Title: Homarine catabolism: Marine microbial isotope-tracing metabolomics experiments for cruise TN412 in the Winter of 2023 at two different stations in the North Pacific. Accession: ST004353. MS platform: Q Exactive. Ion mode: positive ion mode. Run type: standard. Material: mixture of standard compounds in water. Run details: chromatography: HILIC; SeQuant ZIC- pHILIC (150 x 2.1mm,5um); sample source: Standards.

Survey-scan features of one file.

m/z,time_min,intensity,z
324.129,13.82,9.8e5,1
205.071,13.82,5.9e5,1
103.039,13.84,2.8e5,1
122.073,13.90,2.7e5,-
114.092,13.96,4.4e5,-
75.056,14.05,2.7e5,-
122.073,14.08,5.4e5,1
291.130,14.13,6.2e5,1
312.040,14.18,2.6e5,-
62.061,14.22,2.4e6,-
114.092,14.29,4.4e5,-
61.040,14.32,2.8e5,-
114.092,14.33,4.2e5,-
74.097,14.38,7.2e5,-
164.067,14.89,3.6e6,-
114.092,14.94,4.3e5,-
104.071,15.08,3.7e5,-
244.024,15.11,3.1e5,-
114.092,15.15,4.3e5,-
202.997,15.15,3.7e5,1
62.061,15.20,4.6e5,-
61.040,15.22,3.1e5,-
61.040,15.28,2.6e5,-
88.076,15.43,2.9e5,-
104.107,15.51,3.8e7,1
166.064,15.51,5.2e5,1
62.061,15.52,4.6e5,-
88.076,15.52,3.1e5,-
61.040,15.52,3.0e5,-
165.067,15.54,3.8e5,1
104.071,15.75,4.1e5,-
165.067,15.79,3.8e5,-
104.071,15.86,3.8e5,-
104.071,15.91,3.8e5,-
92.037,15.91,2.7e5,-
104.071,16.00,3.8e5,-
62.061,16.06,3.6e5,-
104.071,16.13,4.0e5,-
62.061,16.25,3.4e5,-
75.056,16.27,3.4e5,1
104.071,16.28,3.9e5,-
88.076,16.55,2.7e5,1
62.061,16.58,3.4e5,-
61.040,16.59,3.2e5,-
163.108,16.71,3.1e5,-
116.071,16.73,2.8e5,1
133.097,16.75,5.0e5,1
92.037,16.76,3.1e5,-
98.072,16.93,4.4e5,1
92.037,16.95,2.7e5,-
94.046,17.01,8.1e5,-
62.061,17.01,2.9e5,-
139.018,17.33,1.3e6,-
181.031,17.35,8.0e5,-
88.076,17.36,2.7e5,-
85.077,17.38,2.8e5,-
114.092,17.41,4.9e5,-
197.008,17.50,3.4e5,-
75.056,17.78,3.8e5,-
62.061,17.78,2.5e5,-
88.076,17.81,2.6e5,-
239.021,18.23,2.6e5,-
88.076,18.54,2.5e5,-
147.113,18.84,3.3e5,-
257.933,19.01,1.3e6,-
98.072,19.37,2.4e5,1
88.076,19.40,2.4e5,-
88.076,19.63,2.6e5,-
175.119,19.67,2.4e6,1
98.072,20.08,3.1e5,1
95.050,20.88,2.4e5,-
83.061,20.99,3.3e5,-
60.045,21.05,2.8e5,-
95.050,21.20,2.4e5,-
60.045,21.22,2.6e5,-
60.045,21.42,2.9e5,-
82.538,21.44,3.0e5,-
95.050,21.44,2.5e5,-
60.045,21.67,2.9e5,-
98.072,21.70,2.6e5,-
82.538,22.12,2.9e5,-
98.072,22.12,2.9e5,-
95.050,22.20,3.0e5,-
95.050,22.29,2.4e5,-
75.056,22.32,4.3e5,-
83.061,22.37,3.1e5,-
95.050,22.45,2.7e5,-
98.072,22.49,3.1e5,-
95.050,22.63,2.9e5,-
88.076,22.73,2.4e5,-
60.045,22.77,3.5e5,-
95.050,22.91,3.5e5,-
95.050,22.98,3.5e5,-
84.012,22.98,2.8e5,-
118.035,23.13,3.0e5,-
123.040,23.15,1.0e7,1
60.045,23.20,3.5e5,-
84.012,23.23,3.1e5,-
140.004,23.23,2.7e5,-
124.041,23.29,1.3e6,-
